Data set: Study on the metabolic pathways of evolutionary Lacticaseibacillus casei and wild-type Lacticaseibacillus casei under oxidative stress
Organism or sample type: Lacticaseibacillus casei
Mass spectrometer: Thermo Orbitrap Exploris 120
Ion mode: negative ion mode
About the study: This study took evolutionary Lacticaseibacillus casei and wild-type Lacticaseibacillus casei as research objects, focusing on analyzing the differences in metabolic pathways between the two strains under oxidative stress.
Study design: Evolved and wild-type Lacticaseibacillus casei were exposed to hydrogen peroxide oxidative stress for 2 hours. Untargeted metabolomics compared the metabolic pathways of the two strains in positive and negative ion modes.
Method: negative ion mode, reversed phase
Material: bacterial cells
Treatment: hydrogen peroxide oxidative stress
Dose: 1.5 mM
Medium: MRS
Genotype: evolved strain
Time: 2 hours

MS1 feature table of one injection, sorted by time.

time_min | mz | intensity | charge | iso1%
0.50 | 129.0558 | 1.0e6 | - | -
0.50 | 394.8849 | 7.0e5 | - | -
0.50 | 376.9102 | 6.8e5 | 1 | 37
0.50 | 112.9993 | 5.7e5 | - | -
0.51 | 262.9302 | 3.4e6 | 1 | 26
0.51 | 164.9274 | 8.7e5 | - | -
0.51 | 408.8646 | 5.7e5 | - | -
0.51 | 473.9260 | 5.5e5 | - | -
0.51 | 130.9837 | 2.9e6 | 1 | 15
0.51 | 114.9888 | 1.6e6 | - | -
0.51 | 501.9211 | 1.3e6 | - | -
0.51 | 292.9294 | 9.2e5 | - | -
0.51 | 520.8923 | 7.0e5 | - | -
0.51 | 634.8372 | 6.9e5 | 1 | 41
0.51 | 630.8780 | 6.7e5 | 1 | 62
0.51 | 760.8357 | 5.9e5 | 1 | 75
0.52 | 417.8923 | 3.4e6 | - | -
0.52 | 548.8520 | 2.7e6 | 1 | 37
0.52 | 434.8706 | 2.4e6 | - | -
0.52 | 500.9200 | 2.2e6 | - | -
0.52 | 502.9183 | 1.4e6 | 1 | 42
0.52 | 244.9641 | 1.4e6 | 1 | 27
0.52 | 618.8601 | 1.4e6 | 1 | 53
0.52 | 392.8879 | 1.1e6 | - | -
0.52 | 602.8829 | 1.0e6 | 1 | 51
0.52 | 531.8730 | 9.0e5 | - | -
0.52 | 472.9248 | 8.7e5 | - | -
0.52 | 662.8327 | 8.1e5 | 1 | 43
0.52 | 646.8550 | 7.7e5 | 1 | 59
0.52 | 406.9097 | 7.7e5 | - | -
0.52 | 504.8799 | 7.1e5 | 1 | 42
0.52 | 474.9234 | 6.3e5 | 1 | 34
0.52 | 488.9025 | 6.2e5 | 1 | 44
0.52 | 776.8137 | 5.9e5 | - | -
0.52 | 442.8606 | 4.9e5 | - | -
0.52 | 316.8986 | 4.5e5 | - | -
0.52 | 547.8504 | 2.0e6 | - | -
0.52 | 563.8280 | 1.2e6 | - | -
0.52 | 449.8473 | 1.1e6 | - | -
0.52 | 276.9534 | 1.0e6 | - | -
